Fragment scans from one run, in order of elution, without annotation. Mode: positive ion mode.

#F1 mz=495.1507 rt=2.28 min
126.0569/3%
156.0659/3%
163.1070/3%
202.0312/3%
227.0924/3%
229.0514/4%
229.1253/3%
247.0135/3%
291.0173/4%
297.0852/5%
301.0296/3%
320.9102/4%
321.0874/3%
325.0708/3%
333.1030/4%
341.1927/4%
359.1185/3%
375.2000/5%
376.1964/5%
391.0557/5%
401.9748/3%
415.1932/6%
443.0324/4%
479.2522/4%
492.1574/5%
493.1235/4%
493.1731/3%
495.1500/100%

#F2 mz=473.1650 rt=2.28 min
128.1057/5%
177.0541/6%
185.1698/5%
187.1086/5%
202.9091/10%
213.1176/5%
215.1402/5%
225.0738/7%
225.1111/8%
229.0819/5%
230.0184/8%
238.1642/5%
243.0469/5%
249.0627/6%
254.0403/7%
324.0789/6%
329.0330/5%
355.0804/5%
357.1725/6%
379.1319/5%
385.2262/5%
393.0765/7%
393.2095/100%
394.2145/22%
395.7373/5%
432.4814/5%
443.1641/7%
471.1984/8%

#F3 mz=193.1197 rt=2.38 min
112.0292/9%
113.9607/6%
116.9612/7%
118.0373/8%
118.0648/6%
123.1026/10%
132.0491/7%
133.1031/25%
134.1030/6%
135.0414/6%
145.0515/7%
146.0600/100%
146.1046/6%
147.0652/9%
150.0928/9%
156.0778/10%
170.9720/7%
178.9952/11%
186.1642/9%

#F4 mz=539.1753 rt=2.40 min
136.1210/8%
142.9364/6%
151.0370/5%
155.0680/5%
159.0447/6%
175.0218/5%
199.0178/5%
201.1015/5%
201.1324/8%
202.0194/7%
213.0886/5%
225.0431/5%
227.1978/5%
255.1434/6%
257.1312/5%
262.1347/5%
280.1144/5%
313.1396/5%
350.1686/5%
388.7399/5%
433.2036/6%
437.2406/5%
439.2475/7%
519.8286/5%
523.1658/5%
536.2861/8%
537.2019/5%
539.1750/100%

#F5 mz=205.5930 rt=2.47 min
92.9208/4%
126.0437/5%
139.0505/12%
145.0172/18%
148.0552/8%
161.0655/63%
163.0281/20%
174.0796/4%
181.0346/5%
183.0776/100%
184.0837/14%
189.0449/12%
189.9931/6%

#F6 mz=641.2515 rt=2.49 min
89.0598/19%
133.0854/20%
156.0113/7%
177.1121/14%
271.0327/13%
371.2288/100%
372.2315/16%

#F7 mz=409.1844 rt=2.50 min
349.1842/14%
407.1891/100%
409.1850/15%

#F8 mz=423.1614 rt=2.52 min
133.0983/4%
189.0470/4%
363.1625/6%
403.1578/4%
421.1700/100%
423.1618/48%

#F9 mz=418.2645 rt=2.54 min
84.0789/18%
88.0418/19%
103.0399/59%
133.0868/57%
147.0710/19%
155.1219/20%
175.0966/36%
177.1105/22%
207.1229/36%
212.1043/20%
219.1183/21%
235.1206/24%
253.1587/25%
279.1426/24%
297.0726/27%
303.1073/18%
327.2063/33%
339.2086/24%
353.1777/29%
355.1001/19%
363.1609/41%
363.9629/20%
375.1562/25%
399.1885/100%
400.1994/25%
401.1112/19%
416.2218/87%
418.2643/42%

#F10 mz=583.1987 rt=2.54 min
103.0766/7%
105.0744/8%
122.1043/7%
128.1080/7%
169.0518/8%
217.1359/7%
231.1128/11%
232.0368/9%
239.1443/12%
265.1045/7%
281.0551/7%
299.0724/9%
336.0508/10%
351.0371/7%
376.0486/7%
401.0258/8%
429.1462/7%
459.8344/9%
463.2675/19%
481.2766/8%
482.2678/11%
483.2611/19%
499.1313/8%
503.6645/9%
538.0101/12%
581.2439/7%
581.3013/7%
583.2003/100%

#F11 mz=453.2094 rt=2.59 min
451.2155/51%
453.2094/100%

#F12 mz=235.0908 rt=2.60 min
89.0607/13%
125.0239/18%
132.9572/6%
132.9834/6%
135.9426/6%
138.0375/15%
142.9786/7%
147.0377/59%
148.0452/7%
157.0712/7%
160.0454/17%
160.9895/16%
161.0504/9%
166.0329/6%
169.0494/8%
176.9826/7%
177.0518/6%
179.0020/17%
182.0611/20%
183.0762/6%
204.0697/8%
205.0131/25%
213.0756/20%
220.0099/7%
222.0172/13%
223.8396/6%
231.0286/7%
235.0905/100%

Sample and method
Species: Homo sapiens
Mass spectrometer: maXis
Study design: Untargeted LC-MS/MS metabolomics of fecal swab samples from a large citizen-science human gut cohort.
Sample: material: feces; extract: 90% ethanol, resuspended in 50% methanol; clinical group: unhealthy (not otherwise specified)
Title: AmericanGut3K dataset
